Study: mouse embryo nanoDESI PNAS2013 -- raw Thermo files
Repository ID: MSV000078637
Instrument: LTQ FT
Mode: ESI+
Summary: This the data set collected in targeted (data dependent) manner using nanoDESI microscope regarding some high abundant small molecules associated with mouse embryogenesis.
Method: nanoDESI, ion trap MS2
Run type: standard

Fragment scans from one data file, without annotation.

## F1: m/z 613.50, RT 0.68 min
(354.975 73) (355.972 5) (466.026 4) (484.025 100) (485.048 8) (595.089 18)

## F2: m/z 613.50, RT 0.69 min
(354.998 77) (356.004 5) (408.998 3) (466.013 5) (484.025 100) (485.043 10) (595.094 19)

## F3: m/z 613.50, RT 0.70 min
(355.126 72) (466.065 4) (484.087 100) (485.055 4) (595.080 17)

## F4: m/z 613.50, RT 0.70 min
(354.999 75) (355.960 6) (409.034 3) (466.099 4) (484.033 100) (485.043 9) (595.101 18)

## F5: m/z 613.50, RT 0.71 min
(354.993 76) (355.986 5) (466.048 5) (484.034 100) (485.045 8) (595.071 17)

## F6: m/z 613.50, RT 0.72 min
(355.008 70) (355.981 5) (409.012 4) (466.025 4) (484.058 100) (485.058 8) (595.105 18) (596.100 3)

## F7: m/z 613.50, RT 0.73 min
(355.024 75) (355.990 5) (466.087 4) (484.044 100) (485.068 9) (595.089 18) (596.075 3)

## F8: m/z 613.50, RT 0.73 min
(354.991 68) (466.060 4) (484.121 100) (485.040 5) (595.124 15)

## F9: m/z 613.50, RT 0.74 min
(354.969 74) (356.010 4) (465.997 4) (484.029 100) (485.126 8) (595.048 18)

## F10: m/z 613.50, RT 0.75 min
(355.001 68) (355.985 3) (409.033 3) (466.095 4) (484.077 100) (485.026 5) (595.071 18)

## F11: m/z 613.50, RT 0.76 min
(355.070 78) (466.057 4) (484.095 100) (485.067 3) (595.094 17)

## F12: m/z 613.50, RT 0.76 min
(355.001 74) (356.008 5) (466.050 4) (484.053 100) (485.056 8) (595.091 18)

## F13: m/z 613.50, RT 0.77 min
(355.095 83) (355.996 3) (466.064 5) (484.097 100) (485.031 5) (595.098 16)

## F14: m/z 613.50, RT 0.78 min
(355.096 74) (466.050 4) (484.100 100) (485.084 5) (595.067 16)

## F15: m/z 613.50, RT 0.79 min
(354.995 63) (466.033 3) (484.109 100) (485.124 4) (595.101 15)

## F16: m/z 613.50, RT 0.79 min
(354.976 75) (355.992 7) (409.079 3) (466.060 4) (484.047 100) (485.029 10) (595.083 17) (596.086 3)

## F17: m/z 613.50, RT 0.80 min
(355.058 72) (466.071 4) (484.093 100) (485.025 3) (595.092 16)

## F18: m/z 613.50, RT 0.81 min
(355.105 85) (356.038 3) (409.073 4) (466.111 6) (484.074 100) (484.963 9) (595.106 25)

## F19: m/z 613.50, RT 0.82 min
(355.002 72) (355.965 6) (466.050 5) (484.044 100) (485.041 9) (595.089 17)

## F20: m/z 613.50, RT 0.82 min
(354.972 74) (356.011 7) (409.004 3) (466.073 5) (484.036 100) (485.046 11) (595.118 18) (596.045 3)

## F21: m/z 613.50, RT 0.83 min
(355.076 77) (409.040 3) (466.093 4) (484.097 100) (485.041 7) (595.059 17)

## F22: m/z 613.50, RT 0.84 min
(354.992 70) (355.949 5) (409.038 3) (466.024 4) (484.033 100) (485.054 9) (595.079 19)

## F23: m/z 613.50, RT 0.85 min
(354.998 72) (356.006 5) (466.059 4) (484.064 100) (485.063 10) (595.107 19)

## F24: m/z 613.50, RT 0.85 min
(355.070 82) (466.080 4) (484.105 100) (485.103 5) (595.087 18)

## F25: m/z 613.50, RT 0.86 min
(354.997 71) (356.022 6) (409.027 3) (466.072 4) (484.054 100) (485.065 10) (595.090 19)

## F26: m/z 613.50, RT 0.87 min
(354.971 79) (355.990 6) (466.067 4) (484.029 100) (484.952 12) (595.090 17) (596.087 3)

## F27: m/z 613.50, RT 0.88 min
(355.081 84) (409.070 3) (466.073 4) (484.131 100) (485.050 5) (595.094 17)

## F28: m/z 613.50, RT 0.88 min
(355.053 79) (466.056 4) (484.098 100) (485.072 4) (595.075 17)

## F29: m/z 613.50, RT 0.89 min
(354.984 74) (356.005 6) (409.040 4) (466.024 4) (484.021 100) (485.010 10) (595.116 17) (596.193 4)

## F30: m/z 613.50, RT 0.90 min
(355.009 70) (355.966 3) (409.055 3) (466.066 4) (484.018 100) (485.049 7) (595.084 17)

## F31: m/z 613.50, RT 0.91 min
(355.008 75) (355.992 4) (466.035 4) (484.044 100) (485.040 8) (595.124 17)

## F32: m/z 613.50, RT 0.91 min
(354.977 74) (355.994 5) (409.032 3) (466.027 5) (484.027 100) (485.032 9) (595.059 19)

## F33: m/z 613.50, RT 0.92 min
(355.074 80) (466.080 3) (484.125 100) (485.100 5) (595.084 16)
